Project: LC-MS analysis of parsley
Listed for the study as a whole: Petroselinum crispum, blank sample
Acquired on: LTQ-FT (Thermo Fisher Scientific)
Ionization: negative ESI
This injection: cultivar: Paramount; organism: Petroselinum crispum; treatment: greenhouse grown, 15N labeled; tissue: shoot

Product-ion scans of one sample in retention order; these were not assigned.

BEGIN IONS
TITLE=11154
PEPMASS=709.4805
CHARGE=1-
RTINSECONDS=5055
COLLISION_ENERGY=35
279.2424 100
280.2581 34
447.2879 13
448.3083 5
625.9457 2
END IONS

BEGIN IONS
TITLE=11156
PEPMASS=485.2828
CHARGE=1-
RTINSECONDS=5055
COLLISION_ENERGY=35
265.3300 3
280.1596 57
281.2337 8
364.3344 3
372.0116 3
375.2794 2
386.0248 4
401.2138 2
411.2029 3
413.3067 6
414.2692 3
421.3359 50
422.4676 24
427.3058 20
428.2724 29
429.2750 44
430.2469 10
439.2494 3
449.3931 4
455.2189 11
467.3928 10
469.3321 100
470.2511 65
471.4023 10
END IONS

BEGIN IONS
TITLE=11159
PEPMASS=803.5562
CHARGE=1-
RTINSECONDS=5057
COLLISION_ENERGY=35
743.3763 100
END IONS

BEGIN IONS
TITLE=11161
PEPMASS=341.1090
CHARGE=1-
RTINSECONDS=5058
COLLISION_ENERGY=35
112.8585 21
118.9771 21
143.0685 23
148.9627 5
160.9512 27
164.0362 7
170.8869 4
178.8775 100
183.0383 17
184.1207 9
185.1043 5
199.1973 6
212.7997 8
225.9320 4
227.0849 4
251.1881 3
253.2301 4
272.2698 3
273.1964 4
279.1044 11
281.2478 14
295.0917 14
297.2810 30
298.2687 3
305.1252 4
311.1615 5
322.8715 70
325.2361 42
END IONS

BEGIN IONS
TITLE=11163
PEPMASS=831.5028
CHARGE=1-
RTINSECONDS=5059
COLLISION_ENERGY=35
240.7473 13
277.3141 44
281.2454 6
297.1439 22
391.3490 86
413.1381 14
428.0845 5
469.1149 11
480.9933 6
500.5161 3
545.3577 6
547.1755 6
553.3564 100
561.7814 4
571.3220 33
575.4337 23
580.9543 4
694.5176 4
697.4943 6
715.4960 3
726.9279 11
750.9913 6
766.6996 6
769.3864 7
771.5841 44
784.4312 7
788.3547 6
795.1411 5
END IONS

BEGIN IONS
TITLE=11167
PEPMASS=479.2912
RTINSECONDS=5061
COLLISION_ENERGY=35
215.1679 2
281.2467 100
461.3171 2
END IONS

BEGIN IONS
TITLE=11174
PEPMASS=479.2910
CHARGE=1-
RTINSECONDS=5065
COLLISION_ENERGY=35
281.2563 100
END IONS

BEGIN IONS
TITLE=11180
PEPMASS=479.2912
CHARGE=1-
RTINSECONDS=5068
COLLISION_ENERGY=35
281.2491 100
463.4009 2
END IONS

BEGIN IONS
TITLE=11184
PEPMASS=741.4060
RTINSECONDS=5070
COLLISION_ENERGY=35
281.2213 66
291.3005 15
325.2989 19
327.3714 11
370.9720 32
376.2265 15
410.2806 17
413.4898 28
432.9221 15
483.2478 40
488.8741 36
505.2569 100
521.5935 10
556.2178 20
593.1686 15
608.9138 12
614.9287 23
653.8256 26
655.2869 48
672.9899 25
681.5692 14
683.1838 24
687.4407 13
694.8459 71
697.3098 37
712.6476 30
722.7132 45
723.6285 46
END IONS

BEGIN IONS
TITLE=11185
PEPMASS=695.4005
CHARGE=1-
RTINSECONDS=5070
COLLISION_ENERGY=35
209.0374 4
227.0624 7
243.0596 3
249.2580 12
279.2884 9
280.2820 3
413.2571 3
415.2089 15
417.2250 2
433.1157 6
439.1542 4
441.3381 40
445.2216 9
457.7721 3
459.3071 4
463.2999 20
489.1462 3
501.2476 100
537.4620 8
545.1401 4
597.8159 2
631.0440 98
635.1131 10
648.9069 3
651.1065 10
652.8997 8
657.3922 2
677.1268 38
END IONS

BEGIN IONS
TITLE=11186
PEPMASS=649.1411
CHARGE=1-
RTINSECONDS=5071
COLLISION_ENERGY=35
328.9951 4
387.2260 10
482.1087 3
505.3245 6
546.2729 3
589.4428 3
605.4667 28
606.1707 100
606.7797 2
631.4783 16
632.4425 5
END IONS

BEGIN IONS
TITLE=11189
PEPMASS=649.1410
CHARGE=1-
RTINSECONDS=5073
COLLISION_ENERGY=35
605.2363 100
631.2388 4
END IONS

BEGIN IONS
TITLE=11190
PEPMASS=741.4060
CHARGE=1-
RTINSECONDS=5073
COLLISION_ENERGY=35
255.2300 20
279.2498 92
282.1486 14
352.9218 11
365.4400 14
371.2202 17
412.3581 17
461.2776 30
483.4853 16
503.4332 15
505.2217 100
515.4050 14
555.1071 16
569.3682 10
579.4767 11
595.5031 19
641.8749 18
663.7127 15
667.3692 17
677.5119 50
679.2824 13
681.3951 42
682.6069 12
694.9352 44
697.2448 39
705.2280 22
719.3018 11
723.3378 48
END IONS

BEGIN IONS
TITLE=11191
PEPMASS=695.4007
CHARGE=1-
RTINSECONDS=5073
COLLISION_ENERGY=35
209.1380 8
227.0854 3
245.0961 3
249.2840 18
252.9771 5
279.3392 12
415.4188 5
439.2813 3
441.3848 23
445.0526 3
457.1837 4
459.2921 6
461.2479 5
463.2158 11
489.2632 2
501.2141 58
537.4225 15
538.7230 5
627.5259 3
630.9012 100
633.4916 2
635.0970 3
649.0587 2
651.2254 5
677.2880 48
END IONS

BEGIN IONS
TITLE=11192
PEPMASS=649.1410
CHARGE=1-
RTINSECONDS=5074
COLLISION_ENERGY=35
369.4254 5
387.1219 9
420.4898 8
447.3217 2
489.5558 3
511.2759 3
562.6567 4
563.7905 3
566.4808 3
595.4921 2
603.6889 6
604.4760 11
605.7178 34
606.3519 100
607.2440 3
631.9724 7
END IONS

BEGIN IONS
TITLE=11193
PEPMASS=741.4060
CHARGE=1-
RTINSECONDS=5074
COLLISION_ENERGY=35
261.2316 14
277.1939 9
279.2431 45
293.0485 11
318.2770 18
392.9831 11
412.2462 100
463.5269 9
479.4871 10
505.3091 86
506.2051 32
522.4720 41
578.6406 20
589.7790 11
605.6411 27
623.4363 14
631.9857 21
639.9846 23
644.4919 18
656.2391 18
658.6316 11
678.5013 23
695.5405 37
696.1833 13
699.5555 8
706.4327 29
723.1723 7
724.2145 94
END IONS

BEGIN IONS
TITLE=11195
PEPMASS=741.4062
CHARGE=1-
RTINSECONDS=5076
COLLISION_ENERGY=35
277.2458 23
279.1893 12
339.0893 23
373.1657 11
383.9197 25
410.4825 19
483.4891 43
505.4306 100
529.5887 13
561.6269 9
571.5002 13
587.4700 18
595.1909 52
605.4977 35
628.3949 13
634.4976 45
637.1888 48
643.8145 17
651.5477 11
655.2613 34
676.5488 20
694.5899 61
695.2847 67
697.2476 41
705.1840 31
713.1462 14
721.0828 19
723.6424 94
END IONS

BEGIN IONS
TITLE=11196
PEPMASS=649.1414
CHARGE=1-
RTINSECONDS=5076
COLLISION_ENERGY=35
605.1855 100
END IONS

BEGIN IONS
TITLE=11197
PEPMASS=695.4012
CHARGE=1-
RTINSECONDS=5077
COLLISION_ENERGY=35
209.1526 9
227.1416 8
249.1788 17
253.2055 4
315.1863 4
393.3079 3
415.2878 17
427.0321 3
431.4012 2
439.2625 3
441.3491 23
445.2343 12
459.3210 2
461.2232 3
462.0097 2
463.4960 12
501.3333 43
537.3200 14
545.2308 2
585.5266 2
625.3718 3
630.8939 100
651.2776 17
659.0499 4
660.1025 2
676.9856 46
677.6948 11
END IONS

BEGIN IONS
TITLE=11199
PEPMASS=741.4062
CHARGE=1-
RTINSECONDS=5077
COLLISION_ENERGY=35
250.2655 31
278.2472 18
279.2986 57
280.7660 47
315.1531 23
399.7401 50
409.0918 23
412.0541 71
433.3057 22
443.1883 23
460.2833 22
480.2186 26
482.4373 28
486.6680 40
505.2328 100
522.4426 59
583.3417 57
589.0940 21
610.0200 37
621.0292 83
641.5389 18
643.9627 32
668.5032 27
674.5955 77
695.9107 79
711.8504 33
721.8870 20
724.4277 72
END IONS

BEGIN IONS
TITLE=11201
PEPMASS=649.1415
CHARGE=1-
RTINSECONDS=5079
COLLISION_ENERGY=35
605.0958 100
END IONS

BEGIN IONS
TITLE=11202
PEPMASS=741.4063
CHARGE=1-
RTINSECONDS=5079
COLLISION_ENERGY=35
251.0716 3
277.1934 3
279.2770 20
280.8503 18
343.0143 6
360.1918 3
412.7779 2
413.5034 6
460.8858 15
467.2128 6
482.9200 8
492.3333 6
505.2917 100
588.9470 4
605.9907 3
609.8233 12
643.1769 13
669.4471 6
674.1957 6
695.9791 27
698.1120 4
699.3941 7
700.1306 6
703.1060 8
713.8130 3
724.0989 59
END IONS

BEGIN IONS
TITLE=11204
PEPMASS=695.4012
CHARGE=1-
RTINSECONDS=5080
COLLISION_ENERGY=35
209.2208 20
225.1708 13
235.2376 11
235.9848 6
245.2778 7
249.1492 7
250.2419 9
253.1615 8
279.1805 13
397.4023 9
415.3134 42
416.4272 18
421.4674 8
433.3383 11
441.2692 58
445.4299 53
446.2878 10
460.3745 6
463.1813 43
502.0377 27
538.4948 23
588.5710 9
591.4193 6
631.9345 52
636.4382 17
651.8882 10
677.4096 55
678.3008 100
END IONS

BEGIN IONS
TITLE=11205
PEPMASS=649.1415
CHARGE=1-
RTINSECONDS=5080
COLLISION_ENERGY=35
302.0048 3
334.2789 2
413.2459 3
460.5605 3
487.8546 2
549.4266 2
555.9969 3
606.1031 100
630.1618 2
631.3228 17
632.2760 4
END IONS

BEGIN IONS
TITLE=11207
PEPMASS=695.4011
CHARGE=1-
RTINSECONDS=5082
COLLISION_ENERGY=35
209.1357 16
225.0536 9
227.0389 10
249.0448 27
253.1905 14
279.2668 25
397.7773 9
415.2914 51
416.3787 21
431.5205 7
432.7066 7
439.1439 10
441.3228 77
442.5037 55
445.1060 13
459.4117 36
460.9349 9
463.2856 25
464.2660 14
501.1466 19
502.1811 38
537.5871 15
628.8148 8
632.0796 74
651.9165 11
660.3315 8
678.0530 100
678.9154 7
END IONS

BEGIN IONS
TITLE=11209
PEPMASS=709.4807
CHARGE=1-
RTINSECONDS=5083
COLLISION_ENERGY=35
279.2223 100
280.3366 51
429.3213 2
447.2233 13
448.2822 7
END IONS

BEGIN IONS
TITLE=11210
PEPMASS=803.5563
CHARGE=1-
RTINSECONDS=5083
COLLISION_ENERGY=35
743.3334 100
759.2745 5
END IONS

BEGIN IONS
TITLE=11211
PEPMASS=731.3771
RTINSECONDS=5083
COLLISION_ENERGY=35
209.0620 100
219.0617 18
253.2208 26
255.2390 9
279.1815 18
280.9678 28
325.1935 13
331.2137 10
333.1205 9
393.3478 14
418.9407 19
431.1990 13
445.1044 18
463.2245 15
474.9783 12
481.2339 14
485.0623 28
530.8597 13
605.3236 21
655.8482 11
677.2014 14
684.6321 9
687.1062 19
689.1849 20
691.1753 13
695.3690 25
713.3095 29
716.0855 9
END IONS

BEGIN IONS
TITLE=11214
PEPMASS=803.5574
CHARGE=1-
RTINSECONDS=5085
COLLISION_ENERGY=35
743.4316 100
END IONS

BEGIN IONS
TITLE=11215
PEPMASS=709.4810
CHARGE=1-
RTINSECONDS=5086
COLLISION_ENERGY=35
279.2899 100
280.2939 42
447.3128 10
448.4040 8
568.6469 2
674.2625 2
692.3448 3
END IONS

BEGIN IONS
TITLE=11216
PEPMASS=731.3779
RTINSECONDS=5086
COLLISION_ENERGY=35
209.0966 37
249.2668 100
253.2524 7
269.1718 14
280.8851 28
325.1272 9
332.1870 9
369.0845 6
370.3496 5
381.1497 6
418.9048 12
431.0422 15
445.2839 25
449.2139 6
494.4196 8
549.7325 5
579.1505 8
581.2635 8
605.3663 6
648.5499 6
668.6331 7
677.3223 17
685.2014 8
687.2940 11
693.4292 6
695.2037 19
712.6380 5
713.3462 18
END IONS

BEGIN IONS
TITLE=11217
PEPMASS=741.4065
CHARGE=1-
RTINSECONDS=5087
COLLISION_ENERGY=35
277.2324 20
279.3278 17
483.3892 9
507.2917 100
659.1816 2
END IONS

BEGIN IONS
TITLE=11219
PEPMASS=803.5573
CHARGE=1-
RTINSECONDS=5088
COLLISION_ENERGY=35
743.4771 100
757.2170 3
END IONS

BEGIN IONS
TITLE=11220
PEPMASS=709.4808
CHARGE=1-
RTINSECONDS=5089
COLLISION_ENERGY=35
279.2086 100
280.2608 32
429.1147 3
447.3698 12
448.4083 4
END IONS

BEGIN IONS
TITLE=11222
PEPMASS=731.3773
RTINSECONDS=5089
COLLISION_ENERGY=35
219.1615 9
249.2168 100
252.9376 9
254.9024 12
268.9767 17
279.2647 52
319.0614 17
325.3409 24
331.0432 32
357.3715 10
381.2493 33
391.8947 10
407.3120 9
445.2369 22
460.7122 11
469.2789 15
535.1592 9
539.4692 12
557.2674 12
579.1630 12
654.4424 11
673.3784 25
677.2547 18
685.0912 21
687.7770 25
694.5717 12
711.1157 17
713.2136 46
END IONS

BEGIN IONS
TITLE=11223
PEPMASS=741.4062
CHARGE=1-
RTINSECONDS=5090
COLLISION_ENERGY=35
253.1866 2
255.3197 13
277.2325 11
279.3134 24
412.2654 3
413.3080 5
415.2155 2
483.3870 7
505.1208 2
507.3210 100
635.3937 2
END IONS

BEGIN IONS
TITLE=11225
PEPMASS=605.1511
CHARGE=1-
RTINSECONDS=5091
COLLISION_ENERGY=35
269.0501 100
311.1107 5
443.2046 7
455.2983 3
473.1354 31
545.2773 28
563.1326 73
END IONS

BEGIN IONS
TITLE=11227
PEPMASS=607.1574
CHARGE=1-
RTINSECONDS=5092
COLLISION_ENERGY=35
268.1691 3
269.1165 66
270.0555 68
271.0507 78
295.2227 4
311.1712 3
312.2249 3
445.1580 13
473.1575 15
474.1903 20
475.2945 23
487.0565 8
503.5653 3
521.2062 2
527.5203 3
545.3242 3
546.3020 16
547.2001 57
563.1650 9
564.2534 16
565.1546 100
571.3657 4
586.9122 3
589.5452 7
END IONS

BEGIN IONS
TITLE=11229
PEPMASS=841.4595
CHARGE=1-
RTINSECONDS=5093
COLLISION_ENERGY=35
249.1673 5
305.0585 3
337.4198 3
379.3834 21
397.2409 49
453.9050 5
482.1691 3
533.7888 9
591.0981 100
609.2459 10
609.8627 6
629.0756 28
631.3701 8
647.0558 36
670.3825 6
726.8818 4
737.2010 6
749.5154 3
757.3431 3
773.3813 3
781.4512 6
787.4315 3
794.8819 12
795.6253 11
796.7314 8
803.0762 4
807.5372 18
823.2645 16
END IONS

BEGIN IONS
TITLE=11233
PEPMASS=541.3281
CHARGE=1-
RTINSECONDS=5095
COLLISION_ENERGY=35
481.2587 100
495.1019 3
523.4842 3
END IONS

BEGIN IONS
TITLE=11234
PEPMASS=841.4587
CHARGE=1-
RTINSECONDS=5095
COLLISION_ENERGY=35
245.1287 4
247.1705 4
249.2458 16
259.0026 4
379.0830 51
397.2665 58
415.3400 16
484.9559 4
524.0540 8
527.3844 4
591.2837 100
609.3273 64
629.2266 15
647.1176 56
658.2126 4
721.4317 4
730.8254 10
753.8611 4
755.1750 4
773.5216 6
779.4081 14
781.6017 7
796.5613 14
797.3611 8
806.6489 6
807.4849 19
811.5932 5
823.2779 25
END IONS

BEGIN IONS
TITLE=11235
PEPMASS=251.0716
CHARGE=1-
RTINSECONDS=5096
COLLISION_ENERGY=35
73.0213 14
84.9677 4
100.9248 14
114.9178 11
148.9538 16
151.0332 8
167.1552 5
173.1413 4
177.0445 6
178.9160 11
181.1295 12
191.2354 6
194.9684 13
203.0253 7
204.9276 4
206.7677 100
211.0036 4
215.1049 10
222.0760 35
223.1212 79
224.1472 18
231.2476 11
233.1970 29
235.8811 12
END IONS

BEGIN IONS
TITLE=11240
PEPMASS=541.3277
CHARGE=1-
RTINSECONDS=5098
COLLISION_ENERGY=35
481.3348 100
523.2745 8
END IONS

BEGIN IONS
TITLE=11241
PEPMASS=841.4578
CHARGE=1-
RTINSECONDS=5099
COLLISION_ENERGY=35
259.2043 5
271.8390 3
277.1008 4
287.2791 5
323.2750 3
379.2393 20
381.6619 4
397.2313 56
415.3355 9
425.4111 3
485.0415 4
499.3500 6
511.8940 3
532.4001 3
575.9493 5
589.2149 11
591.2354 100
609.1232 32
628.4547 3
629.0953 41
647.1169 24
731.2231 3
778.8024 7
781.4631 7
795.0825 8
805.5920 6
807.3932 33
823.5553 8
END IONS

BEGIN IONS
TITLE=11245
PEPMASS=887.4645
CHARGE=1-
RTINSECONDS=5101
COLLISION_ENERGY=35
279.0468 60
295.0847 47
373.9620 33
427.0692 21
471.0363 38
519.1786 42
570.9385 46
589.2579 61
605.1862 60
695.5294 24
710.2422 50
743.0397 37
767.9323 47
788.2441 30
825.3094 24
836.7955 41
841.7598 85
842.4135 40
843.2401 27
844.9536 24
850.4720 58
851.7616 41
853.6751 90
869.2263 100
END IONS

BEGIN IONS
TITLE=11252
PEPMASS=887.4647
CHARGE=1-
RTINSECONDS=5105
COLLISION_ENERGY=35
342.8079 39
419.2045 23
468.7455 21
495.5021 12
505.5350 21
543.3979 25
545.2890 45
547.1469 36
639.8929 28
655.5598 17
683.3559 15
693.2903 52
703.6948 33
704.4525 18
738.6703 34
740.8856 54
746.6490 12
748.4101 13
763.2900 81
786.9880 35
805.4053 36
822.9796 13
827.4498 28
841.1520 25
843.2729 39
851.3331 100
869.2540 17
870.1691 17
END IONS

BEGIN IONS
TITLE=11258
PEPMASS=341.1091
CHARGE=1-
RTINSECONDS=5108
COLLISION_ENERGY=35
101.0070 11
112.9424 25
118.9583 13
130.9430 12
134.9734 3
142.9248 16
160.9513 16
170.0919 3
178.9471 100
183.0272 15
184.0547 14
185.1489 7
213.0045 2
255.2423 3
279.3285 10
280.9478 6
282.2889 2
295.3149 7
296.2421 5
297.1940 36
299.2168 4
304.8983 2
313.2545 4
322.3360 20
323.2427 47
324.1590 3
325.2789 20
326.1495 3
END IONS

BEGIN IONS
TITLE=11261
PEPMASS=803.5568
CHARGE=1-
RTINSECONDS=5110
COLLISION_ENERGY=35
742.9515 10
743.5633 100
757.4888 2
785.4902 2
END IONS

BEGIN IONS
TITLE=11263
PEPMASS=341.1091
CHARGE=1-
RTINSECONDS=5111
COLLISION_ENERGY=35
101.0637 7
112.9540 16
118.9673 9
131.0484 4
142.9370 11
161.0239 26
179.0639 100
183.0567 20
183.9706 9
185.1342 5
189.2330 2
205.0419 2
253.1554 2
255.9934 2
257.0598 3
269.2584 3
276.3029 2
279.2673 9
281.1484 5
283.2722 5
295.1378 8
297.2048 23
298.8787 4
305.3674 5
313.1862 5
322.2982 12
323.3683 42
325.2169 20
END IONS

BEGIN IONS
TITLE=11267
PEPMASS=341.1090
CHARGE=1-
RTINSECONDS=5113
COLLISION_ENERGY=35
100.9991 4
113.0105 13
118.9850 16
124.9710 3
130.9104 3
143.0035 13
148.8937 5
161.0262 16
178.9985 100
182.9915 16
184.0662 16
184.8939 4
213.1289 3
267.2815 3
273.0781 3
276.2114 3
281.0916 6
295.2980 11
296.2225 6
297.2355 36
299.3537 4
305.3708 3
311.3576 19
322.3473 17
323.2962 62
324.3123 3
325.1892 24
326.1508 3
END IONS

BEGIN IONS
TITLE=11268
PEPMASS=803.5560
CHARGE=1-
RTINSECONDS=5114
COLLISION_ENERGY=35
742.7166 2
743.3890 100
END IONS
